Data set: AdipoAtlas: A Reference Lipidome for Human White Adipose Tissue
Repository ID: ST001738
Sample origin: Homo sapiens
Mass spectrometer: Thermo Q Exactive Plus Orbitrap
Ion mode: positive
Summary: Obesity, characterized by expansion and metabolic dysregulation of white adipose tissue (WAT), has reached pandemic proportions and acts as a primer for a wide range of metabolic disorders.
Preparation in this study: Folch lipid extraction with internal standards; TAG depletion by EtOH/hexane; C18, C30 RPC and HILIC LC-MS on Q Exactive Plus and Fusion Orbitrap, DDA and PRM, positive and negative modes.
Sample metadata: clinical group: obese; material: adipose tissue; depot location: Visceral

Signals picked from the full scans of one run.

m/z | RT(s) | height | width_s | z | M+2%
255.232 | 437 | 7.0e5 | 15 | 1 | -
118.065 | 438 | 2.1e6 | 15 | - | -
214.084 | 438 | 1.3e6 | 5 | - | -
334.295 | 439 | 6.3e5 | 9 | 1 | -
223.096 | 439 | 5.9e5 | 39 | - | -
270.279 | 440 | 1.4e6 | 9 | 1 | -
339.251 | 440 | 1.1e6 | 10 | 1 | -
427.357 | 440 | 7.2e5 | 10 | 1 | -
485.360 | 440 | 7.0e5 | 10 | - | -
482.360 | 440 | 6.5e5 | 18 | 1 | -
377.266 | 440 | 3.1e6 | 8 | 1 | 2
317.269 | 440 | 9.9e5 | 9 | 1 | -
393.240 | 440 | 7.2e5 | 8 | 1 | -
214.084 | 441 | 8.7e5 | 11 | - | -
372.311 | 441 | 5.7e5 | 9 | 1 | -
102.092 | 442 | 3.1e6 | 24 | - | -
400.306 | 442 | 7.5e5 | 9 | 1 | -
356.909 | 442 | 5.0e5 | 215 | - | -
114.092 | 442 | 1.2e6 | 52 | - | -
675.466 | 444 | 1.3e6 | 9 | - | -
702.493 | 444 | 5.2e5 | 9 | 1 | -
680.421 | 444 | 1.6e6 | 9 | 1 | -
466.425 | 444 | 5.1e5 | 9 | 1 | -
214.095 | 445 | 1.0e6 | 44 | - | -
679.418 | 446 | 3.8e6 | 10 | - | -
695.391 | 446 | 3.2e6 | 9 | 1 | -
674.462 | 446 | 3.1e6 | 9 | - | -
220.934 | 452 | 1.0e6 | 268 | - | -
146.980 | 452 | 4.5e6 | 128 | - | -
300.290 | 453 | 2.0e6 | 10 | 1 | -
322.272 | 453 | 6.4e5 | 10 | 1 | -
289.274 | 453 | 5.3e5 | 11 | 1 | -
118.065 | 453 | 2.2e6 | 12 | - | -
214.084 | 454 | 1.0e6 | 17 | - | -
269.226 | 456 | 1.3e6 | 10 | 1 | -
216.923 | 456 | 5.4e5 | 113 | - | -
105.954 | 461 | 6.7e5 | 79 | - | -
100.076 | 462 | 5.6e6 | 7 | - | -
214.084 | 462 | 1.0e6 | 10 | - | -
141.000 | 463 | 3.3e6 | 8 | - | -
159.011 | 464 | 8.3e5 | 22 | - | -
141.000 | 465 | 3.8e6 | 3 | - | -
118.065 | 465 | 2.1e6 | 6 | - | -
164.921 | 466 | 7.4e5 | 100 | - | -
223.096 | 466 | 5.9e5 | 4 | - | -
214.084 | 467 | 1.3e6 | 10 | - | -
177.055 | 467 | 1.1e6 | 63 | - | -
100.076 | 467 | 5.6e6 | 6 | - | -
121.966 | 468 | 8.1e5 | 82 | - | -
159.030 | 468 | 7.1e5 | 100 | - | -
114.092 | 470 | 1.2e6 | 30 | - | -
102.092 | 470 | 2.7e6 | 9 | - | -
199.189 | 470 | 1.5e6 | 36 | 1 | -
223.096 | 470 | 5.9e5 | 11 | - | -
100.076 | 472 | 5.9e6 | 4 | - | -
326.305 | 474 | 1.1e6 | 11 | 1 | -
382.293 | 474 | 6.8e5 | 10 | 1 | -
360.311 | 475 | 6.8e5 | 10 | 1 | -
103.956 | 476 | 1.4e6 | 54 | - | -
214.085 | 476 | 1.2e6 | 9 | - | -
105.954 | 476 | 6.5e5 | 11 | - | -
257.267 | 478 | 1.6e6 | 10 | 1 | -
100.076 | 479 | 5.7e6 | 5 | - | -
118.065 | 480 | 2.2e6 | 14 | - | -
177.055 | 480 | 1.2e6 | 14 | - | -
214.095 | 480 | 8.3e5 | 8 | - | -
105.954 | 481 | 5.9e5 | 5 | - | -
333.236 | 481 | 5.1e5 | 9 | 1 | -
223.096 | 482 | 6.2e5 | 16 | - | -
125.986 | 482 | 1.3e6 | 32 | - | -
141.000 | 483 | 3.6e6 | 8 | - | -
214.084 | 483 | 1.1e6 | 10 | - | -
716.473 | 484 | 2.0e6 | 8 | 1 | 11
118.065 | 484 | 2.1e6 | 5 | - | -
214.095 | 484 | 7.9e5 | 15 | - | -
721.428 | 485 | 1.4e6 | 8 | 1 | -
354.336 | 485 | 1.1e6 | 19 | 1 | -
737.402 | 485 | 1.2e6 | 9 | 1 | 11
427.303 | 485 | 7.4e5 | 11 | 1 | -
376.318 | 485 | 6.0e5 | 19 | - | -
336.326 | 485 | 5.2e5 | 12 | 1 | -
430.389 | 485 | 5.1e5 | 10 | - | -
428.373 | 487 | 8.9e5 | 12 | - | -
214.084 | 488 | 1.0e6 | 16 | - | -
164.013 | 488 | 6.1e5 | 123 | - | -
102.092 | 488 | 2.7e6 | 13 | - | -
524.371 | 488 | 1.6e6 | 15 | 1 | 6
262.166 | 488 | 6.2e5 | 8 | 1 | 12
496.348 | 488 | 6.0e5 | 10 | 1 | -
400.378 | 490 | 5.6e5 | 11 | - | -
199.189 | 490 | 1.5e6 | 6 | - | -
474.335 | 492 | 5.3e5 | 10 | 2 | -
504.441 | 494 | 3.0e6 | 10 | 1 | -
394.293 | 494 | 2.7e6 | 10 | 1 | -
354.300 | 494 | 2.5e6 | 10 | 1 | 3
102.092 | 494 | 2.6e6 | 13 | - | -
496.420 | 496 | 5.7e5 | 9 | 1 | -
349.211 | 496 | 1.0e6 | 9 | 1 | -
141.000 | 497 | 3.5e6 | 8 | - | -
214.095 | 497 | 1.1e6 | 17 | - | -
149.023 | 498 | 1.4e6 | 4 | - | -
417.198 | 498 | 5.7e5 | 9 | 1 | -
199.189 | 498 | 1.6e6 | 22 | - | -
114.092 | 499 | 1.1e6 | 5 | - | -
167.013 | 499 | 6.8e5 | 34 | - | -
223.096 | 499 | 6.4e5 | 12 | - | -
141.000 | 500 | 3.6e6 | 2 | - | -
452.394 | 501 | 7.0e5 | 9 | 1 | -
583.414 | 502 | 7.8e5 | 8 | - | -
118.065 | 502 | 2.1e6 | 19 | - | -
214.084 | 503 | 1.1e6 | 13 | - | -
125.986 | 504 | 1.3e6 | 15 | 1 | -
114.092 | 504 | 1.0e6 | 2 | - | -
164.013 | 504 | 6.2e5 | 13 | - | -
395.277 | 504 | 1.1e6 | 10 | - | -
164.920 | 504 | 6.9e5 | 36 | - | -
149.023 | 505 | 1.4e6 | 9 | - | -
102.092 | 505 | 2.5e6 | 5 | - | -
288.922 | 506 | 1.3e6 | 25 | - | -
214.084 | 507 | 1.2e6 | 8 | - | -
408.368 | 507 | 8.6e5 | 10 | 1 | -
100.076 | 508 | 5.8e6 | 8 | - | -
102.092 | 508 | 2.7e6 | 4 | - | -
212.074 | 509 | 1.8e6 | 66 | - | -
223.096 | 510 | 7.0e5 | 11 | - | -
141.000 | 512 | 3.5e6 | 10 | - | -
215.089 | 512 | 1.1e6 | 232 | - | -
214.095 | 512 | 1.0e6 | 9 | - | -
102.092 | 512 | 2.8e6 | 2 | - | -
103.956 | 513 | 1.5e6 | 59 | - | -
118.065 | 513 | 2.2e6 | 3 | - | -
141.000 | 514 | 3.3e6 | 4 | - | -
214.085 | 514 | 1.2e6 | 13 | - | -
364.342 | 514 | 1.2e6 | 9 | 1 | -
105.954 | 515 | 6.3e5 | 36 | - | -
102.092 | 516 | 2.5e6 | 7 | - | -
325.211 | 516 | 8.1e5 | 9 | - | -
104.107 | 516 | 1.9e6 | 14 | - | -
546.353 | 516 | 1.5e6 | 10 | 1 | 6
393.198 | 516 | 1.2e6 | 11 | 1 | -
114.092 | 516 | 1.1e6 | 12 | - | -
387.182 | 516 | 8.1e5 | 12 | - | -
331.284 | 517 | 7.9e5 | 9 | 1 | -
369.240 | 517 | 5.8e5 | 12 | - | -
199.189 | 518 | 1.5e6 | 5 | 1 | -
223.096 | 519 | 6.1e5 | 5 | - | -
149.023 | 519 | 1.5e6 | 25 | - | -
214.084 | 519 | 1.2e6 | 9 | - | -
118.065 | 520 | 2.1e6 | 13 | - | -
125.986 | 520 | 1.1e6 | 7 | - | -
141.000 | 521 | 3.3e6 | 4 | - | -
282.279 | 521 | 1.4e6 | 12 | 1 | -
303.289 | 521 | 1.4e6 | 10 | 1 | -
101.079 | 521 | 5.5e5 | 10 | - | -
199.189 | 521 | 1.4e6 | 3 | - | -
102.092 | 522 | 2.4e6 | 4 | - | -
320.316 | 522 | 1.2e6 | 9 | 1 | -
506.457 | 523 | 3.0e6 | 10 | 1 | 6
104.107 | 523 | 2.1e6 | 10 | - | -
759.486 | 523 | 5.1e5 | 8 | 1 | -
758.483 | 525 | 1.0e6 | 8 | - | -
363.253 | 526 | 6.0e5 | 20 | 1 | -
100.076 | 528 | 5.2e6 | 4 | - | -
386.326 | 528 | 2.6e6 | 10 | 1 | 3
214.084 | 528 | 1.0e6 | 9 | - | -
357.300 | 528 | 1.8e6 | 10 | - | -
374.326 | 528 | 1.5e6 | 10 | 1 | -
223.096 | 528 | 6.0e5 | 5 | - | -
214.085 | 529 | 7.5e5 | 5 | - | -
408.308 | 529 | 6.4e5 | 12 | - | -
177.055 | 530 | 1.2e6 | 66 | - | -
114.092 | 530 | 1.1e6 | 7 | - | -
199.189 | 530 | 1.6e6 | 29 | - | -
228.196 | 530 | 1.0e6 | 9 | 1 | -
102.092 | 531 | 2.9e6 | 10 | - | -
114.092 | 531 | 1.2e6 | 2 | - | -
395.256 | 532 | 1.9e6 | 12 | - | -
118.065 | 532 | 2.1e6 | 8 | - | -
125.986 | 535 | 1.3e6 | 16 | - | -
114.092 | 536 | 1.1e6 | 8 | - | -
214.084 | 537 | 1.0e6 | 9 | - | -
220.934 | 537 | 8.5e5 | 17 | - | -
141.000 | 537 | 3.6e6 | 6 | - | -
125.986 | 537 | 1.2e6 | 4 | - | -
105.954 | 538 | 6.6e5 | 17 | - | -
102.092 | 538 | 2.9e6 | 4 | - | -
538.431 | 540 | 5.4e5 | 8 | 1 | -
220.934 | 540 | 9.7e5 | 14 | - | -
103.956 | 541 | 1.4e6 | 5 | - | -
214.084 | 541 | 1.0e6 | 10 | - | -
125.986 | 542 | 1.3e6 | 13 | - | -
540.426 | 542 | 7.6e5 | 10 | - | -
118.065 | 544 | 2.1e6 | 9 | - | -
159.030 | 544 | 7.9e5 | 23 | - | -
158.964 | 544 | 5.2e5 | 38 | - | -
114.092 | 546 | 1.1e6 | 7 | - | -
494.405 | 546 | 8.6e5 | 8 | - | -
214.084 | 546 | 1.0e6 | 6 | - | -
102.092 | 547 | 2.9e6 | 7 | - | -
114.092 | 547 | 1.1e6 | 8 | - | -
219.174 | 547 | 6.1e5 | 11 | - | -
103.956 | 550 | 1.4e6 | 8 | - | -
214.084 | 550 | 1.1e6 | 13 | - | -
214.084 | 550 | 1.0e6 | 8 | - | -
341.268 | 551 | 4.4e6 | 9 | 1 | 2
117.018 | 551 | 1.4e6 | 5 | 1 | -
177.055 | 551 | 1.3e6 | 5 | - | -
229.143 | 551 | 1.2e6 | 9 | 1 | -
386.326 | 551 | 7.5e5 | 9 | 1 | -
379.224 | 551 | 6.6e5 | 8 | 1 | 9
223.096 | 551 | 6.6e5 | 33 | - | -
141.000 | 551 | 3.7e6 | 13 | - | -
363.250 | 551 | 2.9e6 | 8 | 1 | 2
103.956 | 551 | 1.4e6 | 5 | - | -
450.379 | 552 | 8.9e5 | 10 | - | -
199.189 | 552 | 1.5e6 | 4 | - | -
102.092 | 554 | 2.5e6 | 2 | - | -
214.095 | 554 | 1.1e6 | 54 | 1 | -
160.023 | 554 | 5.0e5 | 11 | - | -
118.065 | 555 | 2.2e6 | 7 | - | -
199.188 | 555 | 1.4e6 | 2 | - | -
102.092 | 555 | 2.2e6 | 5 | - | -
177.055 | 556 | 1.3e6 | 20 | - | -
468.441 | 556 | 8.6e5 | 10 | - | -
469.444 | 556 | 5.6e5 | 9 | 1 | -
159.011 | 557 | 9.6e5 | 84 | - | -
420.323 | 557 | 4.1e6 | 12 | - | -
125.986 | 557 | 1.3e6 | 6 | - | -
121.966 | 557 | 8.0e5 | 62 | - | -
118.065 | 558 | 2.2e6 | 4 | - | -
215.089 | 558 | 1.2e6 | 50 | - | -
141.000 | 558 | 3.7e6 | 6 | - | -
114.092 | 559 | 1.2e6 | 8 | - | -
334.310 | 559 | 1.5e6 | 10 | - | -
266.284 | 559 | 1.4e6 | 10 | 1 | -
364.357 | 559 | 1.1e6 | 9 | 1 | -
103.956 | 560 | 1.5e6 | 15 | - | -
357.300 | 560 | 6.2e5 | 8 | - | -
785.710 | 560 | 2.5e6 | 9 | 1 | 16
118.065 | 560 | 2.2e6 | 6 | - | -
229.199 | 561 | 2.0e6 | 9 | 1 | -
374.326 | 561 | 9.6e5 | 10 | 1 | -
789.668 | 561 | 9.3e5 | 8 | - | -
763.728 | 561 | 6.2e5 | 7 | 1 | -
211.169 | 561 | 6.1e5 | 9 | - | -
245.194 | 561 | 5.9e5 | 10 | - | -
469.365 | 561 | 5.7e5 | 2 | - | -
428.337 | 561 | 5.2e5 | 9 | 1 | -
141.000 | 562 | 3.9e6 | 3 | - | -
213.185 | 562 | 9.4e5 | 10 | 1 | -
382.356 | 562 | 6.9e5 | 8 | - | -
226.180 | 562 | 1.5e6 | 9 | 1 | -
382.355 | 562 | 1.2e6 | 8 | - | -
270.242 | 562 | 1.1e6 | 8 | 1 | -
383.366 | 562 | 9.8e5 | 4 | - | -
244.191 | 563 | 4.5e6 | 9 | - | -
408.308 | 563 | 4.3e6 | 11 | 1 | -
431.384 | 563 | 3.3e6 | 9 | 1 | 5
421.327 | 563 | 1.1e6 | 11 | 1 | -
406.357 | 563 | 7.3e5 | 10 | - | -
116.107 | 563 | 6.1e5 | 10 | - | -
424.282 | 563 | 1.5e6 | 12 | 1 | -
125.986 | 563 | 1.2e6 | 7 | - | -
250.178 | 563 | 7.5e5 | 9 | - | -
193.159 | 563 | 5.1e5 | 10 | - | -
382.378 | 564 | 6.2e5 | 11 | - | -
464.410 | 564 | 6.2e5 | 9 | 1 | -
102.092 | 565 | 2.8e6 | 7 | - | -
446.375 | 565 | 1.1e6 | 10 | 1 | -
114.092 | 565 | 1.3e6 | 7 | - | -
141.000 | 566 | 3.8e6 | 4 | - | -
469.366 | 567 | 2.7e6 | 10 | 1 | 5
492.441 | 567 | 1.3e6 | 10 | - | -
214.084 | 567 | 1.1e6 | 12 | - | -
485.339 | 567 | 1.5e6 | 10 | 1 | 10
214.085 | 567 | 7.4e5 | 3 | - | -
102.092 | 568 | 3.2e6 | 9 | - | -
345.300 | 568 | 6.7e5 | 9 | 1 | -
468.357 | 568 | 2.3e6 | 10 | - | -
125.986 | 568 | 1.2e6 | 9 | - | -
214.095 | 569 | 1.1e6 | 20 | - | -
362.326 | 569 | 6.0e5 | 9 | - | -
367.282 | 570 | 8.1e5 | 9 | 1 | -
459.344 | 570 | 6.7e5 | 12 | - | -
164.013 | 570 | 7.6e5 | 40 | - | -
223.133 | 570 | 7.0e5 | 3 | - | -
223.096 | 572 | 6.7e5 | 12 | - | -
220.934 | 572 | 1.1e6 | 47 | - | -
223.133 | 574 | 8.3e5 | 7 | 1 | -
141.000 | 574 | 3.6e6 | 3 | - | -
270.279 | 575 | 1.1e6 | 9 | 1 | -
634.430 | 575 | 6.4e5 | 15 | - | -
226.951 | 576 | 2.0e6 | 84 | - | -
634.764 | 577 | 5.1e5 | 14 | - | -
118.065 | 578 | 2.2e6 | 10 | - | -
214.084 | 578 | 1.2e6 | 8 | - | -
379.318 | 578 | 9.3e5 | 9 | 1 | -
356.909 | 579 | 5.9e5 | 73 | - | -
288.922 | 579 | 1.6e6 | 76 | - | -
284.295 | 580 | 5.0e6 | 13 | 1 | -
214.084 | 580 | 9.4e5 | 5 | - | -
619.754 | 580 | 6.7e5 | 13 | 3 | -
141.000 | 580 | 3.9e6 | 5 | - | -
216.923 | 581 | 6.7e5 | 84 | - | -
433.331 | 581 | 7.6e5 | 8 | 1 | -
214.084 | 582 | 1.4e6 | 11 | - | -
159.030 | 582 | 7.6e5 | 4 | - | -
605.079 | 582 | 7.5e5 | 17 | 1 | -
118.065 | 583 | 2.1e6 | 5 | - | -
100.076 | 584 | 5.7e6 | 4 | - | -
141.000 | 584 | 3.7e6 | 4 | - | -
605.414 | 585 | 8.4e5 | 15 | - | -
100.076 | 586 | 5.5e6 | 3 | - | -
164.013 | 587 | 7.5e5 | 14 | - | -
102.092 | 588 | 2.9e6 | 11 | - | -
199.189 | 588 | 1.5e6 | 14 | 1 | -
328.321 | 588 | 1.4e6 | 10 | - | -
590.404 | 588 | 9.0e5 | 13 | 3 | -
118.065 | 588 | 2.1e6 | 2 | - | -
177.055 | 588 | 1.4e6 | 18 | - | -
141.000 | 589 | 3.9e6 | 5 | - | -
159.030 | 589 | 7.0e5 | 11 | - | -
401.341 | 591 | 5.8e6 | 10 | 1 | 4
431.313 | 591 | 1.0e6 | 10 | 1 | -
453.295 | 591 | 5.4e5 | 9 | 1 | -
121.966 | 592 | 7.6e5 | 46 | - | -
575.728 | 592 | 7.3e5 | 14 | 1 | -
100.076 | 592 | 5.8e6 | 4 | - | -
114.092 | 593 | 1.2e6 | 26 | - | -
141.000 | 593 | 3.5e6 | 5 | - | -
576.063 | 593 | 6.4e5 | 14 | 3 | -
561.387 | 593 | 5.0e5 | 15 | - | -
118.065 | 594 | 2.1e6 | 8 | - | -
854.575 | 594 | 5.5e5 | 14 | - | -
214.084 | 595 | 1.1e6 | 22 | - | -
832.562 | 596 | 7.4e5 | 14 | 2 | -
149.023 | 597 | 1.5e6 | 64 | - | -
141.000 | 598 | 3.9e6 | 3 | - | -
339.287 | 598 | 7.4e5 | 9 | 1 | -
223.096 | 598 | 7.3e5 | 22 | - | -
164.920 | 599 | 8.4e5 | 92 | - | -
431.169 | 599 | 5.8e5 | 9 | - | -
100.076 | 600 | 5.8e6 | 11 | - | -
114.092 | 600 | 1.1e6 | 5 | - | -
171.149 | 600 | 6.5e5 | 116 | - | -
167.013 | 600 | 6.4e5 | 22 | - | -
145.985 | 600 | 5.5e5 | 118 | - | -
125.986 | 601 | 1.3e6 | 21 | - | -
199.189 | 602 | 1.4e6 | 4 | 1 | -
810.549 | 602 | 8.1e5 | 16 | 2 | -
118.065 | 603 | 2.1e6 | 7 | - | -
199.188 | 603 | 1.4e6 | 11 | 1 | -
114.092 | 604 | 1.1e6 | 7 | - | -
103.956 | 604 | 1.4e6 | 4 | - | -
105.954 | 604 | 6.8e5 | 90 | - | -
214.084 | 605 | 1.1e6 | 10 | - | -
566.407 | 605 | 2.1e6 | 10 | - | -
788.535 | 605 | 1.1e6 | 13 | 2 | -
436.317 | 605 | 6.4e5 | 8 | - | -
118.065 | 606 | 2.2e6 | 9 | - | -
121.966 | 606 | 6.4e5 | 5 | - | -
102.092 | 607 | 2.2e6 | 5 | - | -
100.076 | 607 | 5.9e6 | 3 | 1 | -
141.000 | 607 | 4.1e6 | 11 | - | -
217.089 | 607 | 9.2e5 | 156 | - | -
567.410 | 607 | 6.0e5 | 8 | 1 | -
215.089 | 608 | 1.4e6 | 55 | - | -
159.011 | 608 | 1.1e6 | 50 | - | -
565.404 | 608 | 4.9e6 | 9 | - | -
909.783 | 609 | 3.8e6 | 7 | 1 | 18
468.393 | 609 | 2.5e6 | 11 | - | -
149.023 | 609 | 2.1e6 | 4 | - | -
767.024 | 609 | 9.3e5 | 13 | - | -
159.011 | 610 | 1.1e6 | 4 | - | -
524.345 | 610 | 5.5e5 | 9 | 1 | 31
446.411 | 611 | 4.0e6 | 9 | 1 | -
199.188 | 611 | 1.6e6 | 7 | - | -
492.383 | 611 | 1.1e6 | 9 | 1 | 6
766.523 | 611 | 9.0e5 | 16 | 1 | -
444.388 | 611 | 5.5e5 | 9 | - | -
482.360 | 611 | 5.5e6 | 11 | 1 | 5
534.374 | 611 | 3.2e6 | 11 | 1 | 6
125.986 | 611 | 1.3e6 | 11 | - | -
744.510 | 611 | 9.0e5 | 16 | 2 | -
426.394 | 611 | 7.2e5 | 8 | 1 | -
433.331 | 612 | 4.2e6 | 8 | - | -
102.092 | 612 | 2.4e6 | 3 | - | -
114.092 | 612 | 1.2e6 | 5 | - | -
389.197 | 612 | 1.1e6 | 14 | 1 | -
395.214 | 613 | 1.5e6 | 12 | 1 | -
193.086 | 613 | 1.5e6 | 9 | - | -
383.315 | 613 | 5.1e5 | 9 | 1 | -
151.075 | 613 | 5.0e5 | 8 | - | -
400.378 | 614 | 1.6e6 | 9 | 1 | 4
434.334 | 614 | 1.2e6 | 8 | - | -
501.355 | 614 | 1.1e6 | 10 | 1 | -
455.334 | 614 | 8.0e5 | 9 | 1 | -
450.358 | 614 | 6.1e5 | 9 | 1 | -
114.092 | 614 | 1.3e6 | 10 | - | -
423.308 | 614 | 5.0e5 | 10 | - | -
